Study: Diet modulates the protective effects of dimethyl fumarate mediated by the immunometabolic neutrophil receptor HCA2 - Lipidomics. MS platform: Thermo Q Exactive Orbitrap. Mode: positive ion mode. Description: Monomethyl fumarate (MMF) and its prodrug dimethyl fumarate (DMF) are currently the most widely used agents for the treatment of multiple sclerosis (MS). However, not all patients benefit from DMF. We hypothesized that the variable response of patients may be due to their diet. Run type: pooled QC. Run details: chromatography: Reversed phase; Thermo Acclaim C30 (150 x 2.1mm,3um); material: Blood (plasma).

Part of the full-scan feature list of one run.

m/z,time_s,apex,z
1540.622,555,8.0e6,1
1172.338,555,7.1e6,2
1159.332,555,6.2e6,2
1932.917,555,5.1e6,1
796.522,555,3.4e6,-
1948.896,555,3.2e6,-
1959.898,555,2.4e6,-
770.568,559,1.3e7,1
1956.416,559,1.2e7,-
1577.136,559,8.1e6,2
2326.712,559,6.3e6,-
2348.201,559,6.3e6,2
1970.428,559,6.2e6,-
1958.416,559,5.6e6,-
2350.703,559,5.0e6,-
1946.424,559,4.3e6,-
1968.921,559,3.9e6,1
2361.211,559,3.8e6,-
2374.718,559,3.8e6,-
651.531,559,3.0e6,-
1589.639,559,2.5e6,-
1977.912,559,2.0e6,-
2372.714,559,2.0e6,-
625.518,562,1.2e7,-
1550.114,562,1.1e7,1
1185.847,562,8.4e6,2
816.590,562,4.9e6,-
1590.644,562,4.2e6,-
1198.854,562,4.0e6,-
703.577,562,2.5e6,1
1633.120,562,2.1e6,-
717.591,566,8.7e6,-
846.598,566,4.5e6,1
842.626,570,8.5e6,1
1614.142,570,4.7e6,-
868.641,570,2.0e6,-
706.541,570,1.2e6,-
1505.213,573,1.1e7,-
575.502,573,1.1e7,1
1583.172,573,1.0e7,1
1549.190,573,4.9e6,-
1639.154,573,4.1e6,-
1586.191,573,3.3e6,-
1573.183,573,2.7e6,-
1638.141,573,2.5e6,-
1499.175,576,6.4e6,1
1600.167,576,5.6e6,1
1645.112,576,4.4e6,1
751.600,576,4.4e6,-
785.649,576,2.5e6,-
1664.159,576,1.8e6,-
1530.146,580,7.5e6,1
1555.150,580,7.0e6,1
1797.104,580,4.4e6,-
1634.133,580,1.8e6,-
716.558,580,1.3e6,-
1504.132,580,1.3e6,-
742.538,584,1.2e7,1
1550.151,584,1.1e7,1
1574.148,584,8.0e6,1
601.519,584,7.1e6,1
1519.179,584,5.9e6,1
1721.155,584,5.8e6,1
1668.196,584,3.9e6,-
1693.121,584,3.7e6,1
1654.132,584,1.9e6,1
810.519,587,2.8e6,-
931.525,587,1.7e6,-
814.611,587,1.6e6,-
1716.106,587,1.4e6,1
1665.160,587,1.3e6,-
1743.140,587,1.1e6,1
632.523,587,9.9e5,-
1580.164,590,9.6e6,1
1606.177,590,7.0e6,1
1604.166,590,4.6e6,1
1615.144,590,4.6e6,-
788.556,590,4.5e6,1
774.545,590,3.5e6,1
1629.172,590,2.4e6,1
1684.139,590,2.0e6,1
1660.143,590,1.7e6,1
1670.115,590,1.6e6,-
1609.188,590,1.3e6,-
714.541,590,9.7e5,-
898.552,590,8.2e5,-
769.555,590,8.2e5,-
829.619,594,8.3e6,1
885.547,594,5.7e6,1
863.564,594,5.6e6,1
1647.129,594,3.0e6,1
1564.123,594,1.6e6,-
814.571,594,1.5e6,1
780.552,598,1.1e7,1
812.545,598,2.6e6,1
844.583,598,2.3e6,1
907.529,598,1.5e6,-
805.615,598,9.2e5,-
747.495,598,5.0e5,-
711.566,601,1.2e7,1
